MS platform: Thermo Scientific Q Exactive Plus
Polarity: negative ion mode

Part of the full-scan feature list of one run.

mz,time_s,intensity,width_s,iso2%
413.2007,592,3.7e5,3,-
442.1906,593,3.3e5,4,-
781.4093,593,1.7e5,4,-
551.3707,593,1.1e5,3,-
423.2754,594,8.6e5,4,4
491.2633,594,1.1e5,4,-
513.3437,595,1.8e5,4,-
827.4163,595,6.7e5,3,12
468.2144,595,3.5e5,3,5
492.2798,595,1.0e5,3,-
450.2977,596,1.4e5,4,-
313.1450,597,2.9e5,3,-
751.3618,597,1.9e5,5,9
544.3400,598,7.4e5,3,6
439.1073,598,2.5e5,4,-
267.1242,600,2.5e5,6,-
825.4375,600,1.7e5,3,-
569.3339,600,1.7e5,3,-
565.3232,600,1.3e5,4,-
443.1749,601,3.2e5,4,-
466.1988,601,3.1e5,3,-
533.3244,601,9.5e4,3,14
411.2392,601,4.0e5,3,-
871.4691,602,5.5e5,4,14
397.1693,602,2.9e5,4,3
146.9661,602,5.5e5,8,-
329.0307,602,1.1e5,4,-
513.3437,603,3.8e5,5,6
303.1718,603,1.2e5,3,-
349.1772,603,1.1e5,3,-
535.3758,604,5.1e5,3,6
468.2144,604,4.8e5,3,5
315.0514,604,1.9e5,4,-
795.3893,604,1.6e5,4,-
431.2114,604,9.3e4,3,-
487.2380,604,4.0e5,4,4
499.3282,605,9.3e4,3,-
469.2809,605,8.2e5,3,4
423.2754,605,3.6e5,3,4
869.4897,606,1.2e5,3,-
399.1847,606,2.1e5,4,-
429.1953,606,1.4e5,4,-
915.4976,608,5.1e5,3,14
453.2860,608,6.5e5,3,5
146.9661,608,5.6e5,8,-
536.3232,609,1.5e5,3,-
473.2217,609,1.1e5,3,-
515.2686,609,1.0e5,4,-
450.2976,609,1.0e5,3,-
178.9780,609,1.0e5,105,-
281.0885,610,2.7e5,4,7
839.4410,610,1.3e5,4,-
411.2391,611,7.9e5,3,3
509.2694,611,6.3e5,3,4
179.1080,611,1.8e5,4,-
913.5185,611,1.1e5,3,-
428.2290,611,1.0e5,3,-
393.2650,612,8.9e4,4,-
959.5084,613,4.6e5,3,15
303.1717,613,1.7e5,3,-
349.1773,613,1.3e5,4,16
146.9661,614,5.8e5,3,-
529.2841,614,1.6e5,6,-
379.2340,614,9.8e4,14,-
381.2287,615,3.8e5,4,3
427.1800,615,1.7e5,3,-
547.2952,615,8.8e4,4,-
513.3440,616,1.7e5,6,-
581.2794,616,1.2e5,5,-
883.4702,616,1.2e5,4,-
450.2978,617,1.2e5,3,-
957.5296,617,9.9e4,3,-
511.3281,617,2.2e5,4,-
464.3020,617,1.8e5,3,7
271.0616,618,1.3e5,4,-
146.9661,618,5.7e5,13,-
163.0402,618,1.7e5,5,-
485.1856,618,1.5e5,4,-
631.2777,618,1.2e5,3,-
421.2598,619,4.8e5,3,4
467.2652,619,3.9e5,4,-
1003.5361,619,3.6e5,3,18
429.1955,619,2.2e5,3,-
499.3283,620,8.9e4,4,-
683.1557,620,2.5e5,7,-
535.3757,621,1.3e5,3,-
927.4985,622,1.1e5,5,-
271.1555,622,8.9e4,4,-
431.1382,622,7.2e5,3,3
384.2506,622,8.9e4,3,-
520.2918,623,1.9e5,3,-
371.0631,623,1.7e5,3,11
1047.5640,624,2.9e5,3,21
484.2742,625,4.5e5,4,3
373.1659,625,1.2e5,4,-
381.2285,625,3.5e5,3,-
464.3019,625,9.1e4,3,-
251.1291,626,6.0e5,3,-
497.3123,627,2.7e5,4,-
971.5088,627,9.4e4,3,-
453.2860,627,2.1e5,3,-
407.2804,627,1.5e5,3,-
343.2128,628,1.8e5,4,-
373.0931,628,9.9e4,4,-
514.2845,629,6.4e5,3,3
1091.5711,629,2.8e5,4,20
607.3140,630,4.9e5,9,8
426.1959,630,9.3e4,4,-
534.3074,631,6.1e5,4,6
1003.5363,631,1.3e5,5,-
329.2335,631,1.9e5,4,-
423.2754,632,9.3e4,3,-
413.2006,633,2.5e5,5,-
411.1849,633,1.2e5,4,-
567.3180,633,1.2e5,3,-
337.0755,633,5.1e5,3,4
1135.5983,633,2.2e5,3,22
529.3387,633,1.8e5,3,-
451.2705,633,1.5e5,4,-
415.2164,634,9.3e4,3,-
675.3037,634,8.8e4,3,-
273.0771,634,8.0e5,4,1
698.3231,634,1.0e5,6,10
146.9660,635,6.0e5,8,-
513.2897,635,9.1e4,10,-
271.0615,636,7.2e5,4,-
1047.5645,636,1.3e5,5,17
485.2217,636,6.4e5,4,-
397.1692,637,1.3e5,4,-
146.9660,637,5.7e5,3,-
1179.6254,637,1.6e5,3,22
506.3126,638,1.9e5,3,-
225.1135,638,1.7e5,4,-
497.3124,638,1.4e5,4,-
499.3284,638,1.0e5,3,-
531.3001,639,2.3e5,4,6
501.2139,639,2.1e5,4,5
443.2113,639,9.3e4,4,-
379.2129,640,5.9e5,3,3
129.9758,640,1.0e5,105,-
485.1855,640,3.6e5,4,-
393.2651,640,1.6e5,4,-
345.2286,640,1.3e5,3,-
407.2806,640,9.4e4,3,-
387.2030,641,9.4e4,4,-
482.2301,642,1.7e5,7,13
473.2185,642,1.2e5,4,-
215.1291,642,5.0e5,4,-
529.2845,642,1.7e5,6,-
599.2518,642,9.3e4,3,-
513.3438,644,3.8e5,4,6
423.0032,644,3.3e5,4,3
451.2705,644,2.7e5,3,-
357.0867,644,1.0e5,4,-
371.1173,644,4.5e5,5,5
373.1329,644,4.4e5,4,5
453.2861,645,5.4e5,4,5
427.1797,645,3.5e5,4,-
462.2864,645,1.2e5,3,-
607.3140,646,7.6e5,4,7
511.3280,646,1.6e5,4,-
378.1018,647,2.7e5,4,5
423.2753,648,4.7e5,4,5
487.2372,648,4.7e5,8,3
499.3280,648,3.3e5,3,-
367.1586,648,3.2e5,4,4
146.9660,650,6.0e5,13,-
411.1849,650,3.3e5,4,-
415.1434,650,1.9e5,4,-
467.2111,651,3.5e5,5,-
214.8803,651,1.7e5,84,-
309.1346,651,1.4e5,4,-
353.2335,651,1.3e5,3,-
327.2178,651,1.1e5,4,-
556.2196,651,1.1e5,3,-
493.2241,651,2.7e5,4,-
572.3260,652,9.3e4,4,-
499.3278,652,2.9e5,4,6
146.9388,652,2.1e5,107,-
379.2126,652,1.6e5,4,-
248.0977,653,2.4e5,3,-
293.1397,654,6.1e5,4,-
115.0400,654,1.4e5,4,-
521.3236,654,1.3e5,3,9
487.2850,654,2.0e5,3,-
645.2931,654,1.8e5,3,10
415.2163,655,3.8e5,4,4
527.2686,655,2.0e5,6,-
481.3173,656,3.2e5,3,5
564.3657,656,2.2e5,3,-
405.2648,656,1.2e5,4,-
359.1173,656,1.2e5,4,-
423.2755,657,5.3e5,4,-
315.1354,657,1.5e5,3,-
511.2851,657,9.3e5,2,-
367.2104,657,1.2e5,3,-
368.1902,657,1.1e5,2,-
587.2876,658,9.9e5,3,-
273.1710,658,1.7e5,3,-
535.3393,658,5.9e5,3,7
401.0879,658,1.6e5,3,-
485.2217,658,1.3e5,6,-
511.3276,659,2.1e5,5,-
517.2842,659,1.8e5,3,-
513.3440,660,1.5e5,3,-
531.2999,661,1.3e5,10,9
537.2144,661,9.8e4,3,-
146.9660,661,6.2e5,6,-
391.2493,661,3.8e5,4,-
553.3208,661,1.0e5,4,-
373.1692,662,1.0e5,7,-
301.0720,662,3.6e5,4,-
603.1989,662,1.3e5,6,9
411.1850,663,1.3e5,3,-
297.1135,663,1.1e5,3,-
283.1189,663,8.0e5,3,-
483.3330,663,5.4e5,3,6
403.2703,663,2.7e5,12,3
640.3704,664,1.9e5,4,12
315.1353,664,1.3e5,4,-
491.2629,664,1.2e5,4,-
486.2710,665,1.1e5,4,-
146.9660,665,6.5e5,4,-
315.0513,665,3.8e5,4,-
479.3015,665,1.5e5,4,-
397.2597,665,1.5e5,3,-
605.2992,665,1.0e5,7,-
464.1827,666,9.1e5,3,4
242.1764,666,5.9e5,4,-
227.1291,666,4.8e5,9,-
528.3445,666,3.3e5,3,7
551.3230,666,1.4e5,3,-
191.0352,666,1.1e5,4,9
421.2597,666,1.0e5,3,-
475.2679,667,2.4e5,3,-
579.3291,667,2.3e5,3,10
492.2968,667,1.5e5,3,9
470.2748,667,1.2e5,2,-
415.2162,667,1.8e5,3,-
462.2036,667,1.4e5,3,-
445.1141,668,5.9e5,3,5
413.2005,668,9.3e4,3,-
483.3329,668,2.0e5,3,-
478.2940,668,9.3e4,2,-
101.9809,669,2.1e5,102,-
373.1691,669,9.5e4,6,-
476.3017,670,1.0e5,3,-
331.2491,670,7.4e5,3,2
375.1848,670,1.1e5,4,-
535.1460,671,4.3e5,3,-
493.2244,671,1.2e5,3,-
227.1291,672,4.4e5,4,-
519.3807,672,2.7e5,2,-
529.2843,672,1.7e5,7,-
811.5601,672,1.5e5,2,-
423.2755,672,8.4e5,4,4
499.3280,672,3.1e5,3,5
551.3049,672,2.4e5,4,-
893.5608,672,1.1e5,2,-
116.9286,673,4.5e5,185,-
494.3125,673,3.2e5,4,-
555.2248,673,2.2e5,3,-
708.2888,673,1.5e5,4,-
485.2220,673,9.0e4,4,-
273.0771,673,1.6e5,3,-
466.1984,674,3.2e5,3,-
528.2636,674,1.7e5,3,-
643.2772,675,5.0e5,3,-
799.4632,675,2.2e5,7,-
530.3335,675,1.0e5,4,-
336.1597,676,3.1e5,3,-
481.3172,676,2.8e5,6,-
379.0434,676,2.5e5,4,-
91.0038,676,2.1e5,695,-
476.3017,676,1.1e5,5,-
576.4015,677,4.0e5,3,-
121.0293,677,2.4e5,4,-
785.3386,677,2.1e5,2,-
541.2395,677,1.1e5,5,-
495.3325,677,1.1e5,4,-
671.2755,677,1.1e5,7,-
463.3068,677,1.0e5,4,-
429.1955,677,1.0e5,4,-
441.2412,677,9.7e5,4,32
490.2430,677,4.8e5,4,-
399.1847,677,4.4e5,4,-
90.2847,677,3.6e5,2,-
504.3327,677,3.3e5,3,-
90.1716,677,2.3e5,3,-
395.2445,677,2.2e5,3,-
505.1900,677,1.8e5,4,-
257.1761,677,1.7e5,4,-
101.3174,677,1.6e5,4,-
551.1949,677,1.5e5,4,46
893.5601,677,1.4e5,3,-
90.2832,677,1.3e5,3,-
550.1870,677,1.2e5,5,-
537.3073,677,1.2e5,4,-
603.2827,677,1.0e5,4,-
90.3962,677,9.5e4,2,-
495.2968,677,9.4e4,5,-
404.9985,677,9.2e4,4,-
873.6587,677,8.8e4,3,-
807.3834,678,1.8e5,5,-
512.2632,678,1.8e5,4,-
471.2056,678,1.4e5,4,-
472.1734,678,1.1e5,4,-
829.3651,678,1.0e5,4,-
767.3724,678,9.6e4,7,-
257.0822,679,6.5e5,4,-
423.2752,679,4.5e5,6,-
585.2717,679,3.4e5,3,-
469.2806,679,2.9e5,4,-
392.2294,679,2.8e5,4,-
572.3259,679,1.6e5,5,-
803.3940,679,2.7e5,3,-
497.3125,679,1.2e5,4,-
497.3481,679,9.1e4,5,-
815.5907,680,7.5e5,2,-
475.2680,680,5.8e5,4,-
470.2753,680,4.3e5,3,-
464.0834,680,4.2e5,4,-
492.2969,680,3.7e5,3,-
809.3985,680,3.2e5,3,-
443.2570,680,2.4e5,3,-
621.2931,680,2.3e5,10,-
437.2755,680,1.4e5,9,-
831.3803,680,1.1e5,4,-
486.1037,680,8.9e4,4,-
569.3332,681,6.2e5,3,-
469.0752,681,5.4e5,4,-
486.0653,681,3.4e5,4,-
121.0294,681,2.4e5,16,-
517.2841,681,1.6e5,4,-
378.1016,681,1.5e5,6,-
501.0130,681,1.3e5,4,-
508.0865,681,1.2e5,4,-
449.2545,681,1.0e5,4,-
485.2212,682,1.8e5,3,-
604.3099,682,1.2e5,3,-
561.3100,682,1.1e5,4,-
623.3083,682,1.0e5,4,-
464.1827,682,3.1e5,3,-
565.2839,682,2.8e5,3,-
439.2819,682,1.2e5,4,-
610.3595,682,1.2e5,3,-
416.2478,682,1.1e5,3,-
489.3002,682,1.1e5,3,-
515.1957,682,9.8e4,4,-
480.3095,682,9.4e4,3,-
443.2112,683,3.1e5,6,-
553.3386,683,2.7e5,3,-
421.2597,683,1.1e5,6,-
523.2371,683,8.8e4,3,-
421.1303,684,6.2e5,4,4
520.3281,684,1.0e5,3,-
572.3261,684,7.6e5,3,-
465.2129,684,1.9e5,3,-
569.3329,685,6.4e5,3,-
423.2752,685,6.0e5,3,-
481.3169,685,3.3e5,3,-
301.2021,685,3.0e5,5,-
513.3430,685,2.7e5,4,-
607.3144,685,2.2e5,6,-
495.3328,685,1.6e5,3,-
527.3229,685,1.3e5,3,-
484.2017,685,9.1e4,3,-
530.1302,685,4.4e5,3,5
481.0907,685,3.7e5,3,27
513.2882,685,2.4e5,4,-
915.4006,686,3.4e5,3,-
568.3283,686,3.3e5,3,-
445.1139,687,1.1e6,3,-
497.3485,687,6.0e5,3,-
239.0926,687,2.3e5,3,-
259.1010,687,1.4e5,3,-
510.2531,688,6.1e5,4,4
254.6232,688,1.6e5,3,-
414.2320,688,1.1e5,3,-
471.2419,688,2.3e5,3,-
555.3119,688,1.4e5,3,-
610.3597,688,9.4e4,5,-
467.2651,689,3.0e5,3,-
359.1615,689,1.2e5,3,-
566.3155,689,1.0e5,3,-
583.3128,690,1.3e5,3,-
421.2597,690,1.2e5,4,-
483.2060,690,2.8e5,3,-
527.3229,690,1.3e5,4,-
513.2888,691,2.8e5,5,-
415.0672,691,1.8e5,3,-
479.3016,691,1.2e5,5,-
552.1362,691,1.2e5,4,-
637.3200,691,1.0e5,3,-
538.2595,691,9.5e4,3,-
489.1404,692,4.8e5,3,-
440.2767,692,1.3e5,3,-
513.3434,692,9.5e5,3,6
423.2869,692,4.5e5,3,4
572.3258,692,4.0e5,3,-
